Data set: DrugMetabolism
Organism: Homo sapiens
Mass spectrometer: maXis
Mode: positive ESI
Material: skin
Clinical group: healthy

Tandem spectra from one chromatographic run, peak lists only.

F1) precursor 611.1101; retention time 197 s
large (>50%): [89.0535 124.0762 133.0814 177.1093 221.1359]
medium (10-50%): [80.0476 87.0372 102.0605 144.0757 146.0897 155.0941 166.0874 168.1053 188.1005 199.1232 212.1323 232.1290 243.1503 254.1425 265.1657 609.3270 609.5882]
small (<10%): [175.0933 178.1118 181.0463 210.1163 222.1375 309.1900]

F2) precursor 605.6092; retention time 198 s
large (>50%): [89.0520 133.0822 177.1078]
medium (10-50%): [80.0486 87.0366 102.0632 117.0819 124.0749 131.0662 144.0726 146.0903 155.0934 166.0887 168.1056 188.0997 190.1175 210.1160 219.1196 221.1326 243.1423 254.1397 309.1752 337.1063 603.3221]
small (<10%): [199.1105 365.1340 603.2937 603.8304]

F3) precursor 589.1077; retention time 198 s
large (>50%): [89.0534 133.0811 177.1094]
medium (10-50%): [80.0476 102.0619 124.0753 144.0728 146.0913 155.0959 168.1034 188.0999 210.1171 221.1383 251.1568]
small (<10%): [87.0401 90.0587 190.1199 195.1156 236.1313 254.1396 261.1125 265.1673 277.1763 365.1388 402.1955 461.2587 586.3644 587.3237]

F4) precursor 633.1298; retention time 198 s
large (>50%): [133.0814 177.1094]
medium (10-50%): [80.0477 87.0391 89.0534 102.0624 124.0756 131.0676 134.0862 144.0733 146.0922 155.0946 168.1064 175.0945 188.1021 190.1180 199.1230 210.1136 221.1359 243.1460 265.1656 631.6176]
small (<10%): [117.0875 323.8438 337.1043 481.2669 525.2932 631.3519]

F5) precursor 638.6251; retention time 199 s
large (>50%): [89.0537 133.0813 177.1096]
medium (10-50%): [80.0492 102.0624 124.0756 131.0651 144.0714 146.0904 155.0941 166.0859 168.1065 175.0858 188.1019 210.1151 221.1364 236.1250 243.1517 265.1600 276.1536 279.8172 309.1871 337.1052 367.8735 636.3537]
small (<10%): [213.7887 232.1302 635.3849]

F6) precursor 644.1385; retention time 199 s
large (>50%): [89.0539 133.0809 177.1109]
medium (10-50%): [80.0485 87.0396 102.0631 117.0888 124.0761 144.0726 146.0907 155.0952 166.0872 168.1055 181.0548 188.1011 199.1251 210.1138 221.1371 232.1268 243.1514 265.1635 298.1649 309.1882 335.1794 405.1885 407.2015 642.3640 642.6127]

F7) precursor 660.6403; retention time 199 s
large (>50%): [89.0539 124.0753 133.0817 177.1078]
medium (10-50%): [80.0503 102.0620 113.0589 131.0658 144.0742 146.0882 155.0959 166.0873 168.1002 175.0954 188.0995 190.1176 199.1226 210.0296 221.1172 221.1388 232.1269 243.1478 265.1671 349.1593 349.1944 350.1961 657.3702 659.1163]

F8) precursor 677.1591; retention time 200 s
large (>50%): [133.0820 177.1101 221.1377]
medium (10-50%): [89.0546 102.0624 117.0854 124.0744 146.0889 155.0961 166.0858 168.1058 188.0991 199.1231 210.1145 243.1477 254.1442 265.1617 276.1504 309.1891 337.0995 365.1342 674.3697 675.3785]
small (<10%): [80.0480 144.0730 232.1286 287.1771 675.6273]

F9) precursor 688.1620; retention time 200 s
large (>50%): [133.0811 177.1102]
medium (10-50%): [80.0478 87.0388 89.0525 117.0878 124.0763 131.0664 144.0716 146.0896 155.0967 166.0870 168.1044 188.1016 190.1157 199.1239 210.1153 212.1296 221.1343 232.1258 243.1522 265.1627 276.1570 686.3784 686.6328]
small (<10%): [102.0608 113.0580 287.1710]

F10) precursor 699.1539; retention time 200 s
large (>50%): [89.0540 133.0808 177.1098 221.1356]
medium (10-50%): [80.0496 102.0607 117.0859 124.0761 144.0731 146.0899 155.0952 166.0863 168.1051 188.0997 190.1201 199.1257 232.1274 243.1525 254.1388 265.1494 287.1570 367.2096 457.1692 458.1773 697.3833 699.1487]
small (<10%): [235.7908 485.2906]

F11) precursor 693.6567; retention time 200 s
large (>50%): [89.0538 133.0816 144.0720 177.1084]
medium (10-50%): [102.0634 117.0875 124.0766 131.0667 146.0867 155.0926 164.1029 166.0890 168.1030 175.0883 188.1014 199.1233 210.1167 221.1043 221.1406 243.1491 254.1363 265.1628 287.1458 307.1701 309.1810 457.1810 458.1721 691.3567]

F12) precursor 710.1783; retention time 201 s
large (>50%): [89.0536 133.0831 168.1017 177.1100 221.1358]
medium (10-50%): [102.0635 124.0745 131.0631 144.0755 146.0937 155.0945 166.0874 188.1031 192.1018 199.1245 243.1517 265.1643 277.8294 285.8398 309.1901 393.1996 478.2946 573.3401 706.8906 707.3609 707.4169 708.1785 708.6420]

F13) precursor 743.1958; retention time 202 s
large (>50%): [133.0822 177.1104]
medium (10-50%): [87.0372 89.0542 117.0896 124.0750 131.0761 144.0705 146.0896 155.0981 166.0898 188.0991 190.1199 199.1199 221.1371 243.1494 255.1180 265.1623 276.1507 300.1900 353.2336 397.2260 411.1830 437.2462 740.4325 741.4146 741.4594 741.6747]

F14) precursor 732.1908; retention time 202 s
large (>50%): [89.0553 133.0811 177.1119 221.1369]
medium (10-50%): [87.0378 102.0621 123.0793 124.0759 144.0750 168.1040 188.1053 190.1175 193.1187 213.1056 223.1358 245.1354 262.1573 265.1419 309.1856 355.2114 370.2162 381.2560 387.2265 399.1475 639.1784 715.4059 729.6506 730.3043]

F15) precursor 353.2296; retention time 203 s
large (>50%): [353.2292]
medium (10-50%): [351.2131]
small (<10%): [81.0174 81.0644 87.0400 113.0551 121.0580 123.0774 138.8394 163.0703 167.1368 171.1009 176.1060 193.1510 234.1193 253.1091 260.1006 291.2075 293.1771 295.0838 303.1634 307.2043 319.1992 334.2129 335.1684 335.1974 351.1782 351.3407]

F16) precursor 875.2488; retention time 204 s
large (>50%): [875.2469]
medium (10-50%): [87.0383 89.0544 133.0820 177.1082 199.1212 221.1367 232.1280 872.7633]
small (<10%): [117.0859 144.0729 146.0942 155.0948 161.1164 190.1154 210.1134 222.1437 243.1470 265.1645 276.1539 277.8108 353.2113 871.7812 872.5285 872.9879 873.0291 873.2751 873.5018]

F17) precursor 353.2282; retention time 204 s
large (>50%): [353.2295]
medium (10-50%): [351.1853 351.2108]
small (<10%): [80.0487 84.0509 85.0229 101.0527 107.0797 123.0407 162.0626 178.0951 179.1019 180.0517 183.0955 184.0673 188.1575 209.1174 223.1334 234.1361 249.1627 251.1626 256.0712 307.1920 332.1913 333.2005 335.1970 341.7063 351.2566]

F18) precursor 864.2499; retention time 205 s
large (>50%): [864.2412]
medium (10-50%): [87.0383 89.0536 124.0749 133.0815 155.0966 177.1098 188.0983 221.1366 243.1513 265.1635 287.1754]
small (<10%): [115.0694 119.0804 146.0911 166.0852 210.1115 222.1378 276.1573 279.8192 307.1807 309.1967 351.1933 386.2229 396.4693 481.2680 529.1765 862.5272]

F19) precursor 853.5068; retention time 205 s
large (>50%): [133.0817 146.0892 177.1072]
medium (10-50%): [89.0527 102.0625 117.0866 124.0750 155.0942 166.0807 168.1033 188.0990 210.1142 221.1362 223.1223 232.1370 243.1451 265.1664 276.1537 300.1816 309.1891 435.2390 527.2104 585.3597 660.3246 850.2586 850.4926 851.7462 852.0023]

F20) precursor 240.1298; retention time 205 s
large (>50%): [163.0719]
medium (10-50%): [105.0280 117.0862]
small (<10%): [164.0760]

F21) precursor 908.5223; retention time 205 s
large (>50%): [133.0816 177.1089 906.7843 908.5161]
medium (10-50%): [87.0379 89.0544 168.1044 188.1028 221.1149 243.1527 247.1302 265.1619 309.1862 353.2124 471.1847 781.4427 879.5291 907.0205]
small (<10%): [124.0767 155.0965 190.1152 199.1246 221.1409 232.1305 284.1751 435.2308 888.8137 904.5338]

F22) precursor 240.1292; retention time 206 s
large (>50%): [163.0720]
medium (10-50%): [105.0281 117.0864]
small (<10%): [164.0751]

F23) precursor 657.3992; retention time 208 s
large (>50%): [89.0537 133.0811 177.1084]
medium (10-50%): [80.0477 87.0379 102.0616 124.0759 134.0891 144.0730 146.0914 155.0964 166.0891 168.1056 188.1018 190.1191 199.1249 210.1123 221.1370 232.1269 243.1496]
small (<10%): [117.0881 175.0951 192.1020 193.1077 212.1322 227.1284 254.1394 265.1570]

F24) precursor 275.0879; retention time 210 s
large (>50%): [275.0869]
medium (10-50%): [169.0677]
small (<10%): [107.0820 121.0943 123.0506 128.0562 135.0685 135.1142 145.8496 147.1158 158.1033 167.1019 171.0383 180.0736 183.0954 192.0997 193.1180 195.1731 221.1347 227.0531 230.1171 241.1074 245.1325 249.2262]

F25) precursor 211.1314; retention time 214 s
large (>50%): [149.0554 193.1176 211.1289]
medium (10-50%): [105.0272 150.0579 175.1090]
small (<10%): [81.0659 83.0809 93.0592 95.0436 97.0252 101.0566 104.9648 105.0645 106.0358 107.0330 107.0529 120.0443 123.0565 133.0968 135.1127 147.1119 148.0646 149.0907 151.1075 153.0881 168.0500 192.0633]

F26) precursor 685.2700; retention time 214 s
large (>50%): [89.0528 685.2665]
medium (10-50%): [80.0486 87.0384 102.0614 124.0745 133.0802 144.0793 166.0899 168.1070 175.1131 177.1058 181.0900 265.1627 275.1985 293.2170 311.1922 315.1812 353.2329 354.2285 355.1695 356.1818 445.1982 463.2369 625.2581 681.4249 683.3192 683.3797]

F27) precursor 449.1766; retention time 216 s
large (>50%): [449.1769]
medium (10-50%): [133.0617 447.2330]
small (<10%): [129.0527 137.0948 191.1008 192.1143 193.1161 203.1267 227.1259 241.1435 245.1388 249.1104 249.1415 271.2106 297.1391 307.1482 311.1012 327.1420 349.1984 351.2053 389.2449 411.2364 417.2547 429.2476 446.2560 446.5026 447.2717]

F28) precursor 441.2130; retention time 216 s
large (>50%): [439.2334]
medium (10-50%): [159.1159 177.1284 201.1269 227.1242 233.0771 281.1881 283.1520 312.1255 321.1718 423.1231 425.2453 441.2073]
small (<10%): [95.0438 97.9614 143.0803 211.0967 217.1374 227.1699 246.1620 297.1564 334.1025 335.1866 349.6832 380.2506 391.2499 397.1194 403.2429]

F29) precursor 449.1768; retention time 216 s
large (>50%): [449.1775]
small (<10%): [121.0986 133.0599 135.0755 167.1040 171.0978 185.1147 203.1217 205.0853 227.1252 241.1424 245.1344 259.1508 260.1585 273.1523 297.1325 333.0938 334.0949 351.2149 411.2367 411.2732 412.2429 429.2486 430.2489 431.2531 447.2048 447.2387 447.2715]

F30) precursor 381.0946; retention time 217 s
large (>50%): [381.0937]
medium (10-50%): [233.0781 379.2087]
small (<10%): [93.0655 119.0838 127.0663 153.0841 170.9800 177.1302 183.0951 193.0915 193.1588 207.0637 207.0965 207.1322 223.1271 229.0177 234.0812 251.1674 257.1872 274.0948 298.1611 312.1618 320.2194 333.2070 343.2609 379.1708 379.2482]

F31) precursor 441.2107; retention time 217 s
large (>50%): [439.2279]
medium (10-50%): [85.0282 117.0684 143.0802 149.0555 163.1066 191.1349 201.1256 202.1296 211.1354 217.1432 233.1452 245.1369 261.1501 294.1093 312.1121 325.1891 343.6543 391.6676 439.1621 439.2674 441.2153]
small (<10%): [105.0247 165.1558 246.1461 266.1142 438.2540 438.2826]

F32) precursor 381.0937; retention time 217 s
large (>50%): [233.0752 379.2068 381.0929]
medium (10-50%): [125.0910 139.1083 141.0877 149.0580 163.0678 173.1272 207.1344 213.1277 249.0911 263.1489 268.1146 363.2548 379.1741 379.2401]
small (<10%): [95.0802 123.0330 153.1232 155.1043 165.0913 175.0764 195.0937 230.0842 249.1447 288.0865 365.1902]

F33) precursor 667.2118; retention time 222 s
large (>50%): [337.1058 353.0985]
medium (10-50%): [354.0980 665.4401]
small (<10%): [146.0919 185.1296 225.1089 227.1445 287.1681 337.1681 338.1137 342.2438 349.1638 351.2106 355.1036 365.1606 425.2508 432.5025 434.2171 482.7465 489.2141 550.2390 609.2549 664.3159 664.3883 664.4079 665.3171 665.3842]

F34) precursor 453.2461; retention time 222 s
large (>50%): [451.2619]
medium (10-50%): [106.0720 125.0892 133.0604 135.1107 137.1091 141.0515 165.0856 167.1089 191.1397 209.0446 209.1134 211.0921 213.1239 249.1435 253.1476 335.1423 341.1263 351.2055 357.2050 383.1752 385.1070 390.1883 393.1450 403.2565 434.2895 439.2333 451.1883]

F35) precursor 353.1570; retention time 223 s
large (>50%): [353.1551]
medium (10-50%): [125.0877 317.2092 351.2152]
small (<10%): [81.0312 119.0781 123.0383 124.0865 127.1076 133.0464 144.0679 144.0839 149.0571 157.0927 170.1155 173.1280 192.0819 207.1027 208.1420 231.1004 245.1051 271.1716 272.1337 275.1530 283.0250 320.1514 337.1958 342.1602]

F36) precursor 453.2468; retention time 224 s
large (>50%): [453.2469]
medium (10-50%): [451.2678]
small (<10%): [81.0638 99.0383 123.0368 135.1139 153.0861 158.1042 165.0920 221.1507 227.1286 241.1751 246.1410 291.1592 311.1180 321.1097 323.1500 335.1846 348.1324 390.2707 393.1708 406.1715 419.2782 433.0857 435.2067 450.2917 451.1339 451.2295]

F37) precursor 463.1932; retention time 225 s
large (>50%): [463.1947]
medium (10-50%): [461.2513]
small (<10%): [119.0822 121.0966 135.0815 135.1118 149.0850 193.1137 211.0670 211.1429 225.1004 227.1204 233.0800 245.1494 251.1224 266.3212 267.1530 267.1761 277.1608 324.1206 347.1115 413.3307 442.1281 443.2681 445.2866 461.2119 461.2914 461.3463]

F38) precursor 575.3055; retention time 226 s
large (>50%): [227.1265 337.1022 557.2980]
medium (10-50%): [149.0559 213.1138 227.1607 245.1349 261.1118 262.1153 335.1852 338.1070 365.1326 370.2034 379.2198 383.2089 387.1980 401.2182 415.2304 539.2913 555.3521 557.3625 558.3035 573.3007 573.3667]
small (<10%): [189.1055 336.1950 369.1912 540.3008]

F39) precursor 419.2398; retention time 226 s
large (>50%): [419.2400]
medium (10-50%): [388.2094 417.2628]
small (<10%): [88.0332 99.0703 108.0841 166.0820 169.0510 217.0749 217.1145 245.1372 246.1359 257.1258 262.1143 274.1420 283.1385 313.1416 329.2269 339.2536 359.1994 361.2303 363.2553 381.1574 382.3017 389.2209 390.2140 399.2436 402.2022]

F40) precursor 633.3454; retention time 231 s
large (>50%): [316.2810 319.2222 595.3475 631.3403 633.3420]
medium (10-50%): [125.0954 143.1040 163.1084 227.1220 265.1411 279.2327 283.1521 298.2732 305.1649 320.2275 324.1569 337.1054 365.1295 387.2340 407.2388 415.2438 427.2298 445.2386 471.2635 570.3346 630.3927 631.3861 631.4245]

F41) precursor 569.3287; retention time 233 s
large (>50%): [569.3321]
medium (10-50%): [227.1252 567.3121 567.3506]
small (<10%): [99.0338 143.1029 149.0940 152.0797 209.1512 245.1370 247.1676 257.0676 261.1101 262.1148 319.1852 320.1898 335.2154 381.2220 384.2206 409.2299 510.4013 533.3228 538.3094 549.3032 549.3445 566.2347 566.3138 566.3688]

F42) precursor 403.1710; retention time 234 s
large (>50%): [403.1744]
medium (10-50%): [401.2290 401.2631]
small (<10%): [85.0569 99.0412 119.0819 129.0457 138.0539 139.0360 149.0552 149.1053 151.0946 163.0783 171.1149 178.1221 193.1223 211.0964 219.0955 229.1573 242.1611 243.0886 252.1116 264.1188 265.1515 281.1758 317.1766 374.0826 401.1865]

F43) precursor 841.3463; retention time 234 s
large (>50%): [841.3455]
medium (10-50%): [781.3312]
small (<10%): [221.1400 240.1462 279.1740 310.2051 339.1891 399.2151 400.2224 416.1508 421.1917 475.1861 481.2144 515.2332 533.3049 570.7942 602.2594 661.2799 662.2860 721.3000 722.3069 731.0671 782.3299 783.3207 800.0762 837.4518 837.5068 838.3916]

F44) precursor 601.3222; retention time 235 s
large (>50%): [413.2204 583.3091 598.3288]
medium (10-50%): [117.0855 141.0843 175.1278 227.1275 243.1133 365.1373 397.2240 414.2133 415.2298 416.2386 584.3058 599.3301 601.3155]
small (<10%): [187.0908 221.1350 225.1468 275.1977 295.2835 337.1023 395.2000 398.2216 417.2375 565.3020 585.3198 599.4379]

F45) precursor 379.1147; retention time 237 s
large (>50%): [379.1149]
small (<10%): [98.0845 107.0813 113.0939 121.0971 126.0664 143.0418 149.0560 165.1254 183.1041 183.1351 185.0995 189.1606 218.1060 224.1391 261.0597 263.1670 286.1523 297.2014 303.1269 305.1688 317.1850 324.2386 325.2071 333.2116 363.2220 377.2020 377.2303]

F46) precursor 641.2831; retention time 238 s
large (>50%): [641.2844]
medium (10-50%): [227.1227 263.0782 453.1744 454.1797 639.3333]
small (<10%): [209.1035 213.1116 231.1225 236.1569 237.0846 245.0712 283.1505 301.0946 325.1601 331.1878 333.1980 354.2309 379.1772 455.2248 471.1884 472.1902 607.3502 609.3615 625.3030 638.3049 638.3491 639.3997]

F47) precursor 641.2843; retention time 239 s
large (>50%): [641.2865]
medium (10-50%): [227.1292 337.1043 639.2881 639.3357]
small (<10%): [135.0780 137.0943 142.0774 149.0565 227.0618 275.1708 327.1517 329.1702 339.1124 350.2068 365.1423 438.1635 448.3264 453.1784 453.2457 469.2256 471.1891 517.3090 573.3187 611.3562 624.3456 638.3517 638.4092]

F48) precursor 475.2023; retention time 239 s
large (>50%): [163.0726 475.2075]
medium (10-50%): [149.0224 361.1252 415.1855 473.2670]
small (<10%): [89.0530 121.1055 143.0609 149.0581 153.0905 164.0788 193.0840 247.1647 249.1156 261.1069 264.1350 275.1197 295.1243 317.1371 319.1183 323.1266 377.2266 412.6656 439.3217 459.3519 472.2692 473.1748]

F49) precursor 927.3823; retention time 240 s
large (>50%): [927.3832]
medium (10-50%): [867.3627]
small (<10%): [169.0975 305.1878 365.2069 402.2014 437.1973 487.3085 510.2201 531.3741 567.2646 585.5132 587.1945 599.2867 627.2799 641.2805 687.2914 721.4182 740.5955 747.3273 748.3222 807.3375 808.3304 867.2810 868.3639 869.3679 925.3711 925.4443]

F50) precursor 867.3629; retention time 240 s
large (>50%): [867.3612]
medium (10-50%): [807.3417]
small (<10%): [130.0789 133.0806 181.1259 221.1303 289.1425 305.1924 340.1203 365.2087 426.2335 437.1903 437.2469 438.1938 453.1317 507.2378 509.2282 523.2407 525.3514 567.2458 571.9794 747.3205 786.3777 808.3334 811.3763 865.3058 865.4384 865.4780]

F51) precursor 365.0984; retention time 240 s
large (>50%): [180.9872 365.0991]
medium (10-50%): [198.9998 255.0567 363.1801]
small (<10%): [105.0267 134.9855 152.9932 154.0980 163.0689 201.0818 211.1017 213.1231 215.1812 237.0453 241.1166 249.1432 249.2061 265.1639 271.1538 278.1375 294.1427 305.1660 312.2270 335.2048 345.2463 348.2262 363.2267]
